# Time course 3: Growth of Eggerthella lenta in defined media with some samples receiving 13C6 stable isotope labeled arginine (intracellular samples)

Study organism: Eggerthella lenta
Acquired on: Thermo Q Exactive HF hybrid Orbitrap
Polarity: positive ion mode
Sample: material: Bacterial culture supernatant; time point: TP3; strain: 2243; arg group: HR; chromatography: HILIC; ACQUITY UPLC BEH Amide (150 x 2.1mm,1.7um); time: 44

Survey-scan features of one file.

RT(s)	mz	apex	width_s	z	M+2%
533	439.1404	5.2e4	7	-	-
533	546.2220	3.3e5	4	1	-
533	381.0797	7.1e4	3	-	-
533	163.0603	5.7e4	4	-	-
534	343.1238	1.6e5	4	-	-
534	360.1500	1.5e5	4	-	-
534	524.2398	1.1e5	2	-	-
534	325.1135	8.2e4	4	-	-
534	121.0649	6.5e4	23	-	-
534	236.0425	4.6e4	6	-	-
534	210.1742	3.8e5	3	-	-
534	60.0446	3.4e5	4	-	-
534	203.1503	2.9e5	4	-	-
534	226.0871	1.7e5	10	-	-
534	277.0695	1.4e5	10	-	-
534	122.0813	8.8e4	23	-	-
534	212.1748	8.3e4	3	-	-
534	304.0301	6.6e4	9	-	-
534	126.0551	5.6e4	18	-	-
534	214.2124	4.4e4	8	-	-
534	228.2321	4.3e4	32	-	-
535	77.0389	7.1e5	6	1	-
535	214.1117	2.2e5	3	-	-
535	214.0603	1.3e5	9	-	-
535	215.1030	1.2e5	15	-	-
535	198.1958	6.8e4	18	-	-
535	158.0348	5.4e4	15	-	-
535	250.1777	4.6e4	12	-	-
535	226.1530	4.2e4	3	-	-
536	87.0918	3.4e5	12	-	-
536	88.0758	2.4e5	46	-	-
536	196.1803	1.8e5	13	-	-
536	106.0500	1.5e5	5	-	-
536	214.1156	1.3e5	7	-	-
536	214.1226	1.1e5	4	-	-
536	147.0766	5.2e4	10	-	-
536	172.1336	5.0e4	21	-	-
536	214.9720	1.7e5	14	-	-
536	213.2128	1.6e5	14	-	-
536	214.2078	4.7e4	8	-	-
537	214.0671	1.7e5	6	-	-
537	92.0370	9.6e4	9	-	-
537	222.1735	6.7e4	3	-	-
537	225.0832	4.9e4	9	-	-
537	334.0198	4.9e4	6	-	-
537	231.1302	6.5e4	17	-	-
537	138.9955	5.5e4	10	-	-
537	209.0923	5.2e4	20	-	-
537	227.1798	4.6e4	5	-	-
538	213.9682	4.8e4	12	-	-
539	91.1133	6.2e5	3	-	-
539	108.1398	3.6e5	3	-	-
539	60.0558	7.0e4	14	-	-
539	95.0492	2.7e5	4	-	-
539	196.1561	8.8e4	10	-	-
539	214.0535	6.2e4	15	-	-
540	157.0837	5.8e4	15	-	-
541	248.1796	8.4e4	5	-	-
541	216.0808	1.2e5	8	-	-
541	159.0267	4.9e4	10	-	-
541	74.0984	4.6e4	6	-	-
543	326.0471	2.2e5	5	-	-
543	325.0436	2.1e5	5	-	-
544	87.0918	3.0e5	8	-	-
544	198.1769	2.6e5	13	-	-
544	228.1967	1.6e5	37	-	-
544	97.9689	1.4e5	51	-	-
544	327.0502	9.9e4	5	-	-
544	113.9638	8.7e4	20	-	-
544	222.1664	8.6e4	3	-	-
544	347.0259	6.8e4	4	-	-
544	348.0292	6.3e4	5	-	-
544	216.0735	5.5e4	5	-	-
544	195.1229	5.4e4	10	-	-
544	128.0820	5.2e4	8	-	-
544	190.1231	5.1e4	12	-	-
544	133.0991	4.5e4	7	-	-
544	127.0728	4.2e4	14	-	-
544	60.0446	3.3e5	8	-	-
544	95.0493	3.3e5	6	-	-
544	207.1543	2.6e5	4	-	-
544	196.1616	2.4e5	4	-	-
544	494.8127	1.2e5	8	-	-
545	214.1122	2.3e5	12	-	-
545	196.1791	2.1e5	5	-	-
545	159.9694	1.2e5	24	-	-
545	213.2072	9.3e4	10	-	-
545	214.9776	7.9e4	5	-	-
545	128.1071	5.4e4	37	-	-
546	120.0657	3.6e5	7	-	-
546	196.2203	7.7e4	25	-	-
546	78.0422	5.8e4	8	-	-
546	116.0900	4.4e4	23	-	-
546	285.2248	1.3e5	5	-	-
546	584.3575	4.7e4	19	-	-
547	196.1801	1.7e5	12	-	-
548	214.0338	3.5e5	8	-	-
548	375.0487	1.4e5	4	-	-
548	77.0374	8.0e4	7	-	-
548	214.1369	6.6e4	5	-	-
548	374.0455	3.0e5	4	-	-
548	192.1346	3.0e5	3	-	-
548	86.0601	1.5e5	12	-	-
548	354.0590	1.4e5	4	-	-
548	196.1201	6.3e4	6	-	-
548	405.9827	4.7e4	3	-	-
548	396.0279	4.2e4	3	-	-
549	189.1349	3.7e5	3	-	-
549	196.1591	3.4e5	7	-	-
549	188.1397	1.4e5	3	-	-
549	156.0770	8.9e4	7	-	-
549	265.1586	5.8e4	3	-	-
550	214.1265	1.1e5	13	-	-
550	196.1871	6.0e4	26	-	-
550	215.1088	4.4e4	7	-	-
550	215.1122	4.2e4	4	-	-
551	77.0389	7.3e5	3	-	-
551	220.1652	2.8e5	3	-	-
551	197.1678	9.5e4	16	-	-
551	64.0159	7.0e4	18	-	-
551	223.9883	6.4e4	34	-	-
551	132.1146	4.2e4	4	-	-
551	214.0672	2.5e5	13	-	-
551	142.9482	1.6e5	4	-	-
551	193.9299	8.7e4	16	-	-
551	158.0193	6.2e4	13	-	-
551	214.2044	5.8e4	16	-	-
551	234.9564	5.8e4	20	-	-
551	196.1501	5.2e4	12	-	-
551	135.0847	4.9e4	7	-	-
552	291.9069	1.8e5	4	-	-
552	370.8401	6.2e4	3	-	-
553	60.0446	3.4e5	3	-	-
553	215.0807	8.5e4	8	-	-
553	196.1561	7.6e4	6	-	-
553	214.1331	5.6e4	10	-	-
553	240.9256	5.5e4	11	-	-
553	445.8268	5.3e4	3	-	-
553	195.1229	5.2e4	14	-	-
553	115.0867	5.9e5	14	-	-
553	90.0550	4.8e5	6	-	-
553	87.0918	4.3e5	10	-	-
553	95.0492	2.9e5	10	-	-
553	154.0170	9.5e4	5	-	-
553	106.0499	9.3e4	5	-	-
553	125.1075	9.3e4	41	-	-
553	85.0761	6.0e4	23	-	-
554	179.1406	4.8e5	4	-	-
554	214.0301	3.0e5	16	-	-
554	196.9610	2.2e5	7	-	-
554	278.8763	1.8e5	4	-	-
554	216.0808	1.1e5	7	-	-
554	214.1225	9.3e4	13	-	-
554	214.1529	6.5e4	5	-	-
555	198.1814	1.7e5	6	-	-
555	197.1676	9.3e4	7	-	-
555	196.1836	6.4e4	6	-	-
555	198.1959	6.3e4	5	-	-
556	120.9662	9.6e4	9	-	-
557	60.0446	3.3e5	4	-	-
557	61.0399	1.8e5	57	-	-
557	218.9437	5.4e4	8	-	-
557	338.9028	4.9e4	6	-	-
557	87.0918	3.7e5	9	-	-
557	70.0653	2.9e5	9	-	-
557	446.8349	1.5e5	13	-	-
557	103.9557	1.3e5	3	-	-
557	132.1045	8.3e4	7	-	-
557	121.9663	7.9e4	3	-	-
557	105.9539	6.6e4	4	-	-
557	219.0481	6.6e4	18	-	-
557	389.8843	5.9e4	12	-	-
557	416.8611	5.5e4	6	-	-
557	468.8175	4.7e4	9	-	-
557	132.1079	4.3e4	13	-	-
558	198.1769	2.7e5	16	-	-
558	88.0758	2.0e5	3	-	-
558	106.0500	1.1e5	5	-	-
558	214.2112	5.7e4	23	-	-
558	215.0352	4.5e4	24	-	-
559	300.8581	6.5e4	9	-	-
559	348.8577	2.5e5	13	-	-
559	214.0567	8.8e4	7	-	-
559	419.3163	8.0e4	33	1	-
559	200.0745	6.3e4	22	-	-
559	448.8356	6.1e4	11	-	-
560	110.0713	3.6e5	2	-	-
561	77.0389	7.3e5	4	-	-
561	108.0558	1.0e5	5	-	-
561	124.0507	8.2e4	5	-	-
561	239.1496	4.8e4	6	-	-
562	88.0758	1.9e5	3	-	-
562	345.2287	1.3e5	3	-	-
562	344.2258	1.2e5	3	-	-
562	196.2190	5.8e4	13	-	-
562	405.9507	5.6e4	3	-	-
562	209.0923	4.7e4	7	-	-
563	196.1658	3.7e5	4	1	-
563	178.0589	2.1e5	5	-	-
563	196.1806	1.7e5	5	-	-
